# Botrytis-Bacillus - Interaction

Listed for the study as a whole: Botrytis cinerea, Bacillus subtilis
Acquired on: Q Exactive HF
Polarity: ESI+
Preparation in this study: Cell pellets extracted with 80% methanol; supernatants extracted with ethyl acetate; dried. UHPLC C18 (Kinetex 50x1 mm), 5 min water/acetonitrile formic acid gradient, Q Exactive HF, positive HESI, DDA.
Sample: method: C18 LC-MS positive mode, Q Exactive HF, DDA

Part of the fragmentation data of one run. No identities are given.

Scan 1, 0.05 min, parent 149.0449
strong (above 50% of base peak): 91.0579 / 93.0373 / 149.0440. medium (15-50%): 73.0476 / 75.0266 / 115.9701 / 121.0286. weak (below 15%): 61.0111 / 65.0394 / 107.9061 / 116.9664 / 121.0390 / 121.0645 / 138.9853.

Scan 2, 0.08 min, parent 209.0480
strong (above 50% of base peak): 203.9384. medium (15-50%): 209.0458. weak (below 15%): 54.9009 / 76.9808 / 174.0582.

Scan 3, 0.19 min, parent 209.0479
strong (above 50% of base peak): 203.9387. medium (15-50%): 185.9283. weak (below 15%): 53.9000.

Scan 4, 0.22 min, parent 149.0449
strong (above 50% of base peak): 91.0579 / 93.0373 / 149.0443. medium (15-50%): 73.0473 / 75.0266 / 115.9700 / 116.9666 / 121.0284. weak (below 15%): 65.0392 / 86.9069 / 106.9680 / 121.0396 / 138.9866 / 143.9274.

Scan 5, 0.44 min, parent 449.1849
strong (above 50% of base peak): 181.0972. medium (15-50%): 188.0705 / 245.0951. weak (below 15%): 70.0656 / 104.0533 / 125.0708 / 146.0600 / 205.0960 / 218.9699 / 227.0850.

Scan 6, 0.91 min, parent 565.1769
strong (above 50% of base peak): 359.0718. medium (15-50%): 341.0609 / 369.0565 / 537.1786. weak (below 15%): 70.0657 / 204.9975 / 264.9970 / 293.0606 / 303.3266 / 337.2893 / 519.1704.

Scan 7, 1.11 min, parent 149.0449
strong (above 50% of base peak): 91.0578 / 93.0374 / 149.0447. medium (15-50%): 65.0394 / 73.0474 / 75.0268 / 79.9494 / 115.9700 / 116.9664 / 121.0285 / 138.9865. weak (below 15%): 121.0387.

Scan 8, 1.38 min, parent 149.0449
strong (above 50% of base peak): 91.0579. medium (15-50%): 73.0474 / 75.0266 / 93.0372 / 115.9701 / 121.0285 / 149.0446. weak (below 15%): 55.9163 / 65.0394 / 116.9666 / 138.9862.

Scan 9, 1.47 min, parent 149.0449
strong (above 50% of base peak): 91.0580 / 93.0370 / 149.0442. medium (15-50%): 73.0473 / 75.0266 / 115.9702 / 116.9664 / 121.0285 / 138.9861. weak (below 15%): 79.9492 / 80.9456.

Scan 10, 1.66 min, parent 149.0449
strong (above 50% of base peak): 91.0579 / 121.0287 / 149.0444. medium (15-50%): 65.0391 / 73.0473 / 75.0267 / 93.0373 / 115.9698. weak (below 15%): 80.9455 / 84.0992 / 101.9159 / 116.9656 / 121.0374 / 138.9859.

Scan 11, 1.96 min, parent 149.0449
strong (above 50% of base peak): 91.0578 / 93.0371. medium (15-50%): 73.0473 / 75.0267 / 115.9703 / 121.0284 / 149.0448. weak (below 15%): 65.0391 / 116.9661 / 121.0384.

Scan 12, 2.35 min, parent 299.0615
strong (above 50% of base peak): 299.0616. medium (15-50%): 70.0656 / 220.8040. weak (below 15%): 86.0969 / 91.0577 / 120.0807 / 283.0294 / 285.0282.

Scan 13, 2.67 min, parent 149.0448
strong (above 50% of base peak): 91.0578 / 93.0373 / 149.0450. medium (15-50%): 65.0391 / 73.0473 / 75.0268 / 121.0285. weak (below 15%): 115.9698 / 121.0387.

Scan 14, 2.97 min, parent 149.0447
strong (above 50% of base peak): 91.0580 / 93.0373 / 121.0286 / 149.0450. medium (15-50%): 65.0392 / 73.0473 / 75.0265 / 115.9697.

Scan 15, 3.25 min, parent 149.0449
strong (above 50% of base peak): 91.0579 / 93.0372 / 149.0446. medium (15-50%): 73.0473 / 75.0264 / 121.0287. weak (below 15%): 60.0866 / 100.8779 / 112.0744.

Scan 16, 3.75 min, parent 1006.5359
strong (above 50% of base peak): 70.0657 / 351.2023. medium (15-50%): 183.1492 / 266.1135 / 302.1493 / 379.1973 / 478.2652. weak (below 15%): 72.0813 / 86.0968 / 188.0705 / 205.0969 / 382.1393 / 416.1919 / 450.2726.

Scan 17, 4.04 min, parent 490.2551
strong (above 50% of base peak): 70.0658. medium (15-50%): 217.7619 / 229.1546. weak (below 15%): 72.0811 / 116.0705 / 183.1497 / 303.3295.

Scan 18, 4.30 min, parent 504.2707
strong (above 50% of base peak): 70.0658. medium (15-50%): 229.1548. weak (below 15%): 73.0287 / 86.0969 / 132.0042 / 183.1489.

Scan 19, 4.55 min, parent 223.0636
strong (above 50% of base peak): 149.0235. medium (15-50%): 57.0703 / 70.9951 / 73.0472 / 88.8953 / 91.0575 / 131.0651 / 132.8323 / 177.0546 / 181.8960 / 223.0630.

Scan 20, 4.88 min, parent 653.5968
strong (above 50% of base peak): 304.2996. medium (15-50%): 91.0547 / 212.2373. weak (below 15%): 58.0658.

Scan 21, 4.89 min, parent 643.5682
strong (above 50% of base peak): 304.2996. medium (15-50%): 91.0547 / 212.2372. weak (below 15%): 58.0658.

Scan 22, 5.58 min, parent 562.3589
strong (above 50% of base peak): 74.0971. medium (15-50%): 220.0626. weak (below 15%): 57.0705 / 70.0657 / 118.0530 / 308.1902 / 322.8997 / 427.4204.

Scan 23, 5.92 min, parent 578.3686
strong (above 50% of base peak): 74.0970. weak (below 15%): 57.0706.

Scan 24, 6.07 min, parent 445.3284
strong (above 50% of base peak): 445.3297. medium (15-50%): 220.2242. weak (below 15%): 73.0474 / 85.0253 / 91.0578 / 167.0553 / 225.0425 / 303.3393 / 359.0280.

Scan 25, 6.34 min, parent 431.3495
strong (above 50% of base peak): 431.3496. weak (below 15%): 90.9765 / 95.0856 / 109.1014 / 123.0812 / 303.3206 / 333.0934.

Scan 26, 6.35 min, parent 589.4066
strong (above 50% of base peak): 217.8336 / 589.4044. weak (below 15%): 303.3270 / 576.9415.

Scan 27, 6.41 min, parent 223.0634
strong (above 50% of base peak): 217.8936. medium (15-50%): 217.9200. weak (below 15%): 80.9813 / 92.9129 / 223.0658.

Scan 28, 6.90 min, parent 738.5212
strong (above 50% of base peak): 74.0970. weak (below 15%): 53.0022 / 57.0706 / 212.8173 / 535.2914 / 560.1693 / 647.4235.

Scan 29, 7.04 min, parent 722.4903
strong (above 50% of base peak): 74.0970. medium (15-50%): 57.0706 / 387.1713 / 537.2765 / 593.3379. weak (below 15%): 175.1118 / 217.7458 / 251.0465 / 307.1094 / 331.1086 / 363.1711 / 481.2154 / 495.2654 / 649.3989.

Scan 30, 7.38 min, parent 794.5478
strong (above 50% of base peak): 74.0970. medium (15-50%): 57.0706. weak (below 15%): 62.9292 / 65.9187 / 97.9204 / 381.1207 / 437.1882 / 493.2505 / 549.3120 / 605.3704 / 661.4333 / 719.0811.
